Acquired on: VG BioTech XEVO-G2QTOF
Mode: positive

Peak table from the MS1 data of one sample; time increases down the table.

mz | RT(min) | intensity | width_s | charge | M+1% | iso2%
302.136 | 1.01 | 3.4e2 | 2 | - | - | -
360.154 | 1.01 | 4.0e2 | 1 | - | - | -
366.105 | 1.01 | 3.9e2 | 0 | - | - | -
198.041 | 1.01 | 3.6e2 | 1 | - | - | -
462.183 | 1.01 | 3.5e2 | 1 | - | - | -
614.185 | 1.01 | 3.3e2 | 1 | - | - | -
487.168 | 1.01 | 4.7e2 | 1 | - | - | -
739.157 | 1.01 | 4.2e2 | 2 | - | - | -
533.653 | 1.02 | 5.5e2 | 1 | - | - | -
738.148 | 1.02 | 4.5e2 | 3 | - | - | -
553.112 | 1.02 | 4.4e2 | 1 | - | - | -
541.154 | 1.02 | 3.8e2 | 1 | - | - | -
541.647 | 1.02 | 3.6e2 | 1 | 1 | 42 | -
455.116 | 1.02 | 3.9e2 | 1 | - | - | -
712.201 | 1.02 | 5.7e2 | 2 | - | - | -
255.107 | 1.02 | 3.8e2 | 1 | - | - | -
348.069 | 1.02 | 3.6e2 | 0 | - | - | -
704.215 | 1.02 | 5.9e2 | 3 | 2 | 57 | -
739.168 | 1.02 | 4.5e2 | 1 | - | - | -
354.113 | 1.02 | 3.8e2 | 1 | - | - | -
172.094 | 1.02 | 3.6e2 | 1 | - | - | -
120.067 | 1.03 | 4.2e2 | 1 | - | - | -
558.089 | 1.03 | 4.2e2 | 3 | - | - | -
542.147 | 1.03 | 3.6e2 | 1 | - | - | -
271.084 | 1.03 | 7.6e2 | 1 | - | - | -
523.183 | 1.03 | 3.8e2 | 1 | - | - | -
542.140 | 1.03 | 3.6e2 | 1 | - | - | -
685.251 | 1.03 | 3.3e2 | 1 | - | - | -
622.245 | 1.03 | 7.2e2 | 1 | 1 | 34 | 16
298.147 | 1.03 | 4.3e2 | 1 | - | - | -
130.087 | 1.03 | 4.0e2 | 3 | - | - | -
462.181 | 1.03 | 3.3e2 | 1 | - | - | -
370.087 | 1.04 | 5.3e2 | 1 | - | - | -
883.271 | 1.04 | 3.8e2 | 1 | - | - | -
127.025 | 1.04 | 3.4e2 | 1 | - | - | -
280.140 | 1.04 | 4.5e2 | 2 | - | - | -
162.075 | 1.04 | 5.2e2 | 3 | - | - | -
173.096 | 1.04 | 4.0e2 | 1 | - | - | -
622.269 | 1.04 | 7.9e2 | 1 | - | - | -
119.089 | 1.05 | 7.8e2 | 1 | - | - | -
576.093 | 1.05 | 3.5e2 | 1 | - | - | -
354.111 | 1.05 | 5.0e2 | 3 | - | - | -
173.092 | 1.05 | 3.6e2 | 3 | - | - | -
623.266 | 1.05 | 3.4e2 | 3 | - | - | -
298.149 | 1.05 | 3.3e2 | 2 | - | - | -
462.212 | 1.05 | 4.4e2 | 3 | - | - | -
576.100 | 1.08 | 6.5e2 | 3 | 1 | 33 | -
69.035 | 1.08 | 4.8e2 | 2 | - | - | -
414.047 | 1.08 | 4.4e2 | 3 | - | - | -
558.093 | 1.08 | 4.4e2 | 3 | - | - | -
271.083 | 1.08 | 3.6e2 | 3 | - | - | -
541.143 | 1.08 | 7.5e2 | 3 | 1 | 50 | -
281.070 | 1.08 | 6.6e2 | 3 | - | - | -
712.196 | 1.08 | 5.4e2 | 3 | 1 | 30 | 18
281.074 | 1.08 | 5.9e2 | 2 | - | - | -
354.114 | 1.08 | 5.5e2 | 1 | - | - | -
306.005 | 1.08 | 5.6e2 | 2 | - | - | -
622.169 | 1.08 | 3.3e2 | 3 | - | - | -
739.176 | 1.09 | 4.1e2 | 2 | - | - | -
368.000 | 1.09 | 4.0e2 | 3 | - | - | -
371.087 | 1.09 | 3.9e2 | 1 | - | - | -
276.997 | 1.09 | 3.7e2 | 3 | - | - | -
739.163 | 1.09 | 5.8e2 | 3 | - | - | -
306.002 | 1.09 | 4.0e2 | 1 | - | - | -
397.043 | 1.10 | 7.4e2 | 6 | - | - | -
738.155 | 1.10 | 6.8e2 | 4 | - | - | -
558.085 | 1.10 | 3.8e2 | 1 | - | - | -
354.110 | 1.10 | 6.6e2 | 1 | - | - | -
99.045 | 1.10 | 3.3e2 | 3 | - | - | -
324.014 | 1.10 | 5.2e2 | 2 | - | - | -
306.005 | 1.11 | 3.9e2 | 3 | - | - | -
229.978 | 1.11 | 3.6e2 | 2 | - | - | -
113.965 | 1.11 | 4.1e2 | 1 | - | - | -
558.098 | 1.12 | 3.6e2 | 1 | - | - | -
219.100 | 1.12 | 3.4e2 | 2 | - | - | -
324.019 | 1.12 | 3.4e2 | 2 | - | - | -
184.979 | 1.12 | 3.4e2 | 2 | - | - | -
558.091 | 1.13 | 5.1e2 | 1 | - | - | -
620.240 | 1.13 | 3.8e2 | 1 | - | - | -
281.074 | 1.13 | 3.2e2 | 2 | - | - | -
272.066 | 1.13 | 5.6e2 | 1 | - | - | -
368.006 | 1.13 | 4.7e2 | 3 | - | - | -
258.052 | 1.13 | 4.0e2 | 1 | - | - | -
622.253 | 1.13 | 5.2e2 | 0 | - | - | -
119.090 | 1.13 | 3.5e2 | 2 | - | - | -
362.603 | 1.13 | 3.4e2 | 1 | - | - | -
321.963 | 1.13 | 3.3e2 | 1 | - | - | -
461.210 | 1.14 | 4.4e2 | 1 | - | - | -
172.977 | 1.14 | 4.0e2 | 1 | - | - | -
258.116 | 1.14 | 4.8e2 | 1 | - | - | -
531.065 | 1.14 | 6.7e2 | 6 | - | - | -
187.942 | 1.15 | 4.6e2 | 2 | - | - | -
231.971 | 1.15 | 3.3e2 | 1 | - | - | -
97.030 | 1.15 | 5.8e2 | 2 | - | - | -
229.976 | 1.15 | 4.1e2 | 2 | - | - | -
443.130 | 1.16 | 4.2e2 | 1 | - | - | -
272.068 | 1.16 | 5.1e2 | 2 | - | - | -
451.112 | 1.16 | 3.4e2 | 1 | 1 | 31 | -
119.090 | 1.16 | 4.9e2 | 1 | - | - | -
321.964 | 1.16 | 3.9e2 | 2 | - | - | -
158.962 | 1.16 | 5.1e2 | 1 | - | - | -
233.947 | 1.17 | 3.8e2 | 1 | - | - | -
543.133 | 1.17 | 5.7e2 | 1 | - | - | -
258.111 | 1.17 | 6.4e2 | 3 | - | - | -
143.953 | 1.17 | 4.8e2 | 1 | - | - | -
171.151 | 1.17 | 3.4e2 | 1 | - | - | -
182.032 | 1.17 | 4.4e2 | 2 | - | - | -
461.205 | 1.17 | 4.2e2 | 1 | - | - | -
172.098 | 1.17 | 3.7e2 | 1 | - | - | -
233.949 | 1.17 | 3.7e2 | 1 | - | - | -
172.979 | 1.17 | 3.7e2 | 1 | - | - | -
119.093 | 1.18 | 4.4e2 | 1 | - | - | -
229.975 | 1.18 | 6.0e2 | 2 | - | - | -
189.956 | 1.18 | 3.7e2 | 1 | - | - | -
622.249 | 1.19 | 3.7e2 | 1 | - | - | -
175.026 | 1.19 | 4.0e2 | 1 | - | - | -
531.066 | 1.19 | 4.4e2 | 1 | - | - | -
145.053 | 1.20 | 4.2e2 | 1 | - | - | -
184.980 | 1.20 | 3.6e2 | 1 | - | - | -
365.104 | 1.21 | 4.9e2 | 2 | - | - | -
130.967 | 1.21 | 5.2e2 | 1 | - | - | -
172.099 | 1.21 | 3.6e2 | 1 | - | - | -
189.957 | 1.22 | 4.7e2 | 1 | - | - | -
397.046 | 1.22 | 4.8e2 | 1 | - | - | -
396.034 | 1.23 | 3.5e2 | 1 | - | - | -
275.995 | 1.23 | 6.1e2 | 6 | - | - | -
219.099 | 1.23 | 4.2e2 | 2 | - | - | -
182.032 | 1.24 | 8.3e2 | 3 | - | - | -
119.091 | 1.24 | 8.1e2 | 3 | - | - | -
344.084 | 1.24 | 4.0e2 | 1 | - | - | -
128.071 | 1.25 | 3.7e2 | 1 | - | - | -
396.036 | 1.25 | 3.5e2 | 1 | - | - | -
229.976 | 1.25 | 4.1e2 | 1 | - | - | -
130.969 | 1.26 | 4.1e2 | 2 | - | - | -
196.046 | 1.26 | 3.8e2 | 1 | - | - | -
397.043 | 1.26 | 3.3e2 | 1 | - | - | -
172.097 | 1.28 | 3.4e2 | 2 | - | - | -
172.978 | 1.28 | 3.3e2 | 1 | - | - | -
145.051 | 1.28 | 4.0e2 | 2 | - | - | -
381.077 | 1.28 | 4.3e2 | 1 | - | - | -
229.975 | 1.29 | 4.2e2 | 1 | - | - | -
381.082 | 1.29 | 4.7e2 | 4 | - | - | -
128.952 | 1.29 | 5.7e2 | 2 | - | - | -
143.959 | 1.29 | 4.6e2 | 4 | - | - | -
117.076 | 1.30 | 6.8e2 | 1 | - | - | -
117.935 | 1.30 | 4.0e2 | 1 | - | - | -
117.074 | 1.30 | 4.4e2 | 2 | - | - | -
130.088 | 1.31 | 7.2e2 | 3 | - | - | -
143.958 | 1.32 | 4.9e2 | 2 | - | - | -
186.962 | 1.33 | 6.1e2 | 1 | - | - | -
302.137 | 1.33 | 4.8e2 | 1 | - | - | -
219.103 | 1.34 | 3.4e2 | 1 | - | - | -
127.039 | 1.34 | 4.8e2 | 3 | - | - | -
130.085 | 1.34 | 3.8e2 | 1 | - | - | -
182.034 | 1.34 | 5.4e2 | 1 | - | - | -
381.086 | 1.35 | 4.0e2 | 2 | - | - | -
150.059 | 1.36 | 4.2e2 | 1 | - | - | -
128.951 | 1.36 | 6.7e2 | 2 | - | - | -
143.961 | 1.37 | 5.6e2 | 2 | - | - | -
135.947 | 1.37 | 5.0e2 | 6 | - | - | -
396.990 | 1.37 | 3.8e2 | 1 | - | - | -
396.997 | 1.39 | 4.6e2 | 2 | 1 | 17 | -
344.084 | 1.39 | 6.9e2 | 4 | - | - | -
127.041 | 1.39 | 3.3e2 | 1 | - | - | -
348.072 | 1.39 | 6.5e2 | 1 | - | - | -
196.047 | 1.40 | 4.3e2 | 3 | - | - | -
189.957 | 1.40 | 3.3e2 | 2 | - | - | -
124.040 | 1.41 | 8.0e2 | 2 | - | - | -
158.003 | 1.41 | 3.5e2 | 1 | - | - | -
143.957 | 1.42 | 5.2e2 | 1 | 1 | 19 | -
348.077 | 1.42 | 5.1e2 | 2 | - | - | -
159.968 | 1.42 | 3.6e2 | 1 | - | - | -
169.037 | 1.43 | 3.6e2 | 1 | - | - | -
186.958 | 1.44 | 7.1e2 | 5 | 1 | 21 | -
275.994 | 1.44 | 4.1e2 | 1 | - | - | -
117.936 | 1.45 | 3.4e2 | 3 | - | - | -
196.048 | 1.45 | 6.5e2 | 3 | 1 | 11 | -
169.035 | 1.45 | 3.9e2 | 1 | - | - | -
169.037 | 1.47 | 5.3e2 | 3 | - | - | -
96.962 | 1.47 | 4.0e2 | 1 | - | - | -
358.100 | 1.47 | 3.3e2 | 1 | - | - | -
104.055 | 1.49 | 3.3e2 | 3 | - | - | -
145.931 | 1.49 | 4.0e2 | 1 | - | - | -
358.104 | 1.50 | 3.7e2 | 2 | - | - | -
358.099 | 1.51 | 3.4e2 | 1 | - | - | -
171.153 | 1.51 | 3.6e2 | 1 | - | - | -
143.960 | 1.55 | 5.3e2 | 7 | - | - | -
117.936 | 1.55 | 4.1e2 | 1 | - | - | -
97.970 | 1.57 | 3.8e2 | 3 | - | - | -
171.150 | 1.57 | 3.3e2 | 5 | - | - | -
143.959 | 1.59 | 6.0e2 | 4 | - | - | -
135.946 | 1.61 | 4.7e2 | 7 | - | - | -
182.984 | 1.62 | 4.4e2 | 1 | - | - | -
411.008 | 1.62 | 6.3e2 | 2 | 1 | 22 | -
158.004 | 1.63 | 3.5e2 | 1 | - | - | -
182.986 | 1.64 | 4.6e2 | 2 | - | - | -
130.967 | 1.65 | 6.7e2 | 5 | - | - | -
171.151 | 1.65 | 3.5e2 | 1 | - | - | -
96.961 | 1.67 | 3.9e2 | 2 | - | - | -
97.969 | 1.67 | 3.5e2 | 1 | - | - | -
279.093 | 1.68 | 3.3e2 | 3 | - | - | -
197.050 | 1.68 | 3.9e2 | 1 | - | - | -
198.043 | 1.69 | 4.6e2 | 2 | - | - | -
163.939 | 1.69 | 4.2e2 | 1 | - | - | -
164.074 | 1.69 | 4.0e2 | 1 | - | - | -
290.138 | 1.70 | 3.8e2 | 1 | - | - | -
117.935 | 1.70 | 3.6e2 | 1 | - | - | -
159.971 | 1.71 | 3.5e2 | 0 | - | - | -
163.942 | 1.71 | 4.9e2 | 1 | - | - | -
360.093 | 1.73 | 3.5e2 | 1 | - | - | -
476.007 | 1.73 | 3.4e2 | 1 | - | - | -
129.063 | 1.73 | 4.6e2 | 0 | - | - | -
110.022 | 1.73 | 3.4e2 | 0 | - | - | -
380.080 | 1.74 | 5.4e2 | 1 | - | - | -
133.031 | 1.74 | 5.9e2 | 2 | - | - | -
325.078 | 1.74 | 7.4e2 | 1 | - | - | -
438.055 | 1.74 | 7.0e2 | 2 | - | - | -
118.069 | 1.74 | 3.3e2 | 1 | - | - | -
228.966 | 1.74 | 8.0e2 | 1 | - | - | -
928.004 | 1.74 | 7.3e2 | 1 | - | - | -
412.014 | 1.74 | 6.2e2 | 4 | - | - | -
199.042 | 1.74 | 3.8e2 | 1 | - | - | -
133.035 | 1.74 | 6.5e2 | 1 | - | - | -
276.003 | 1.74 | 5.3e2 | 2 | - | - | -
929.020 | 1.75 | 3.6e2 | 1 | - | - | -
403.155 | 1.75 | 3.8e2 | 2 | - | - | -
131.053 | 1.75 | 4.9e2 | 2 | - | - | -
476.002 | 1.75 | 4.3e2 | 1 | - | - | -
380.082 | 1.75 | 6.7e2 | 1 | - | - | -
161.093 | 1.75 | 6.5e2 | 2 | - | - | -
928.015 | 1.75 | 6.0e2 | 1 | - | - | -
87.027 | 1.75 | 5.8e2 | 1 | - | - | -
333.135 | 1.75 | 5.0e2 | 1 | - | - | -
796.146 | 1.75 | 3.3e2 | 1 | - | - | -
98.061 | 1.76 | 6.3e2 | 2 | - | - | -
129.060 | 1.76 | 6.1e2 | 2 | - | - | -
325.080 | 1.76 | 6.9e2 | 2 | - | - | -
118.069 | 1.76 | 4.5e2 | 1 | - | - | -
249.967 | 1.76 | 3.9e2 | 2 | - | - | -
493.971 | 1.76 | 3.5e2 | 0 | - | - | -
215.104 | 1.76 | 4.6e2 | 1 | - | - | -
84.046 | 1.76 | 4.2e2 | 1 | - | - | -
396.056 | 1.76 | 5.8e2 | 3 | - | - | -
270.097 | 1.76 | 5.5e2 | 2 | - | - | -
120.065 | 1.76 | 3.6e2 | 1 | - | - | -
124.040 | 1.77 | 7.0e2 | 2 | - | - | -
162.076 | 1.77 | 3.9e2 | 1 | - | - | -
256.132 | 1.77 | 3.5e2 | 1 | - | - | -
229.155 | 1.77 | 3.9e2 | 3 | - | - | -
117.020 | 1.77 | 3.3e2 | 3 | - | - | -
360.100 | 1.77 | 5.2e2 | 1 | - | - | -
145.051 | 1.77 | 3.4e2 | 1 | - | - | -
312.130 | 1.78 | 4.3e2 | 2 | - | - | -
127.040 | 1.78 | 3.8e2 | 1 | - | - | -
233.114 | 1.78 | 3.5e2 | 1 | - | - | -
145.048 | 1.78 | 3.3e2 | 1 | - | - | -
183.088 | 1.79 | 4.0e2 | 1 | - | - | -
170.064 | 1.79 | 3.9e2 | 1 | - | - | -
619.131 | 1.79 | 4.9e2 | 1 | - | - | -
360.099 | 1.79 | 3.4e2 | 1 | - | - | -
113.035 | 1.80 | 6.0e2 | 2 | - | - | -
111.021 | 1.80 | 4.0e2 | 1 | - | - | -
158.003 | 1.80 | 3.6e2 | 1 | - | - | -
171.148 | 1.80 | 3.6e2 | 1 | - | - | -
619.123 | 1.80 | 4.0e2 | 1 | - | - | -
182.985 | 1.80 | 3.9e2 | 2 | - | - | -
420.188 | 1.80 | 3.7e2 | 1 | - | - | -
128.952 | 1.81 | 5.4e2 | 1 | - | - | -
241.155 | 1.81 | 7.4e2 | 4 | - | - | -
89.507 | 1.81 | 3.7e2 | 1 | - | - | -
166.073 | 1.82 | 7.6e2 | 2 | - | - | -
171.149 | 1.82 | 3.3e2 | 2 | - | - | -
198.044 | 1.82 | 3.3e2 | 1 | - | - | -
248.115 | 1.82 | 3.9e2 | 1 | - | - | -
109.030 | 1.82 | 3.3e2 | 0 | - | - | -
145.050 | 1.83 | 7.9e2 | 2 | - | - | -
291.107 | 1.83 | 4.8e2 | 1 | - | - | -
424.060 | 1.83 | 4.1e2 | 1 | - | - | -
185.961 | 1.83 | 4.8e2 | 1 | - | - | -
314.181 | 1.83 | 4.0e2 | 2 | - | - | -
163.063 | 1.83 | 3.4e2 | 1 | - | - | -
241.153 | 1.83 | 7.1e2 | 1 | - | - | -
307.075 | 1.83 | 3.4e2 | 1 | - | - | -
97.029 | 1.83 | 3.4e2 | 1 | - | - | -
307.079 | 1.83 | 5.0e2 | 1 | - | - | -
424.070 | 1.84 | 6.4e2 | 1 | 1 | 37 | -
291.104 | 1.84 | 5.0e2 | 1 | - | - | -
309.027 | 1.84 | 4.9e2 | 2 | - | - | -
85.029 | 1.84 | 7.8e2 | 1 | - | - | -
127.040 | 1.84 | 6.1e2 | 2 | - | - | -
257.000 | 1.84 | 5.5e2 | 2 | - | - | -
248.113 | 1.84 | 3.9e2 | 1 | - | - | -
380.040 | 1.84 | 3.5e2 | 2 | - | - | -
221.090 | 1.85 | 3.8e2 | 1 | - | - | -
411.008 | 1.85 | 3.4e2 | 1 | - | - | -
213.978 | 1.85 | 3.6e2 | 1 | - | - | -
221.094 | 1.85 | 4.5e2 | 1 | - | - | -
381.047 | 1.85 | 3.5e2 | 1 | - | - | -
101.025 | 1.85 | 6.8e2 | 2 | - | - | -
233.113 | 1.85 | 7.3e2 | 1 | - | - | -
113.964 | 1.85 | 6.5e2 | 7 | - | - | -
183.088 | 1.85 | 3.5e2 | 1 | - | - | -
101.023 | 1.86 | 5.5e2 | 2 | - | - | -
241.155 | 1.86 | 6.4e2 | 3 | - | - | -
358.096 | 1.88 | 4.5e2 | 1 | - | - | -
358.103 | 1.88 | 4.4e2 | 3 | - | - | -
269.103 | 1.88 | 5.8e2 | 1 | - | - | -
228.088 | 1.89 | 6.2e2 | 2 | - | - | -
128.071 | 1.90 | 6.0e2 | 2 | - | - | -
200.131 | 1.90 | 4.5e2 | 1 | - | - | -
171.150 | 1.92 | 3.3e2 | 1 | - | - | -
110.021 | 1.92 | 4.5e2 | 1 | - | - | -
158.004 | 1.92 | 4.4e2 | 1 | - | - | -
111.022 | 1.93 | 5.9e2 | 1 | - | - | -
137.047 | 1.93 | 6.0e2 | 2 | - | - | -
152.059 | 1.94 | 4.3e2 | 1 | - | - | -
89.506 | 1.94 | 3.6e2 | 0 | - | - | -
87.101 | 1.94 | 7.8e2 | 3 | - | - | -
583.170 | 1.95 | 8.0e2 | 2 | 1 | 39 | -
142.069 | 1.95 | 3.7e2 | 1 | - | - | -
425.026 | 1.95 | 3.7e2 | 1 | - | - | -
130.965 | 1.95 | 5.9e2 | 1 | - | - | -
134.110 | 1.95 | 3.4e2 | 1 | - | - | -
160.080 | 1.96 | 7.5e2 | 2 | - | - | -
196.058 | 1.97 | 4.2e2 | 2 | - | - | -
157.998 | 1.99 | 3.4e2 | 1 | - | - | -
196.063 | 1.99 | 3.3e2 | 3 | - | - | -
241.155 | 2.00 | 3.8e2 | 2 | - | - | -
182.986 | 2.00 | 6.3e2 | 5 | - | - | -
171.148 | 2.01 | 3.7e2 | 2 | - | - | -
213.122 | 2.01 | 6.4e2 | 1 | - | - | -
96.962 | 2.01 | 3.8e2 | 1 | - | - | -
342.139 | 2.02 | 3.5e2 | 3 | - | - | -
342.144 | 2.02 | 4.1e2 | 1 | - | - | -
229.154 | 2.02 | 3.5e2 | 2 | - | - | -
145.929 | 2.03 | 3.5e2 | 0 | - | - | -
171.994 | 2.03 | 3.4e2 | 2 | - | - | -
112.019 | 2.04 | 3.8e2 | 2 | - | - | -
158.004 | 2.04 | 7.0e2 | 1 | - | - | -
195.070 | 2.05 | 6.5e2 | 1 | - | - | -
133.103 | 2.05 | 3.6e2 | 1 | - | - | -
178.051 | 2.05 | 3.6e2 | 2 | - | - | -
175.086 | 2.07 | 3.6e2 | 2 | - | - | -
213.128 | 2.07 | 3.6e2 | 0 | - | - | -
203.082 | 2.07 | 5.3e2 | 2 | - | - | -
89.507 | 2.07 | 4.3e2 | 3 | - | - | -
306.040 | 2.07 | 7.6e2 | 2 | - | - | -
153.042 | 2.07 | 4.0e2 | 2 | - | - | -
221.090 | 2.07 | 3.8e2 | 1 | - | - | -
169.977 | 2.08 | 3.4e2 | 3 | - | - | -
213.124 | 2.08 | 3.3e2 | 1 | - | - | -
182.987 | 2.08 | 5.4e2 | 1 | - | - | -
221.094 | 2.08 | 4.8e2 | 1 | - | - | -
253.127 | 2.08 | 4.4e2 | 1 | - | - | -
307.049 | 2.08 | 4.2e2 | 1 | - | - | -
298.189 | 2.08 | 3.9e2 | 2 | - | - | -
127.040 | 2.09 | 4.6e2 | 3 | - | - | -
145.049 | 2.09 | 3.5e2 | 2 | - | - | -
96.964 | 2.09 | 3.4e2 | 2 | - | - | -
287.111 | 2.12 | 3.5e2 | 2 | - | - | -
233.984 | 2.12 | 4.5e2 | 3 | - | - | -
145.046 | 2.12 | 3.8e2 | 1 | - | - | -
158.004 | 2.13 | 5.6e2 | 5 | - | - | -
146.064 | 2.13 | 6.3e2 | 2 | - | - | -
204.087 | 2.15 | 8.0e2 | 2 | - | - | -
98.512 | 2.15 | 3.3e2 | 1 | - | - | -
162.078 | 2.15 | 3.7e2 | 2 | - | - | -
186.077 | 2.15 | 3.3e2 | 1 | - | - | -
421.154 | 2.15 | 4.8e2 | 1 | - | - | -
421.163 | 2.16 | 3.8e2 | 1 | - | - | -
279.095 | 2.18 | 3.4e2 | 1 | - | - | -
286.142 | 2.18 | 4.2e2 | 2 | - | - | -
171.994 | 2.19 | 3.9e2 | 2 | - | - | -
199.988 | 2.19 | 3.4e2 | 1 | - | - | -
286.140 | 2.20 | 3.6e2 | 1 | - | - | -
210.049 | 2.20 | 3.4e2 | 2 | - | - | -
279.135 | 2.20 | 5.8e2 | 1 | - | - | -
113.964 | 2.21 | 6.3e2 | 17 | - | - | -
164.072 | 2.21 | 7.2e2 | 2 | - | - | -
171.148 | 2.21 | 3.4e2 | 3 | - | - | -
192.066 | 2.21 | 3.8e2 | 2 | - | - | -
208.061 | 2.21 | 3.3e2 | 1 | - | - | -
171.993 | 2.22 | 3.9e2 | 3 | - | - | -
227.073 | 2.22 | 3.6e2 | 1 | - | - | -
279.139 | 2.22 | 3.3e2 | 1 | - | - | -
169.978 | 2.23 | 5.8e2 | 1 | - | - | -
112.019 | 2.23 | 3.7e2 | 2 | - | - | -
302.123 | 2.25 | 4.7e2 | 1 | 1 | 12 | -
209.044 | 2.25 | 4.8e2 | 1 | - | - | -
298.186 | 2.27 | 3.3e2 | 3 | - | - | -
138.055 | 2.28 | 4.3e2 | 1 | - | - | -
110.020 | 2.29 | 7.5e2 | 1 | - | - | -
275.111 | 2.29 | 5.5e2 | 3 | - | - | -
158.004 | 2.29 | 4.8e2 | 5 | - | - | -
199.988 | 2.30 | 3.7e2 | 2 | - | - | -
89.507 | 2.30 | 3.6e2 | 1 | - | - | -
112.020 | 2.30 | 3.5e2 | 1 | - | - | -
112.018 | 2.30 | 4.1e2 | 2 | - | - | -
236.132 | 2.31 | 3.5e2 | 2 | - | - | -
236.135 | 2.31 | 3.8e2 | 1 | - | - | -
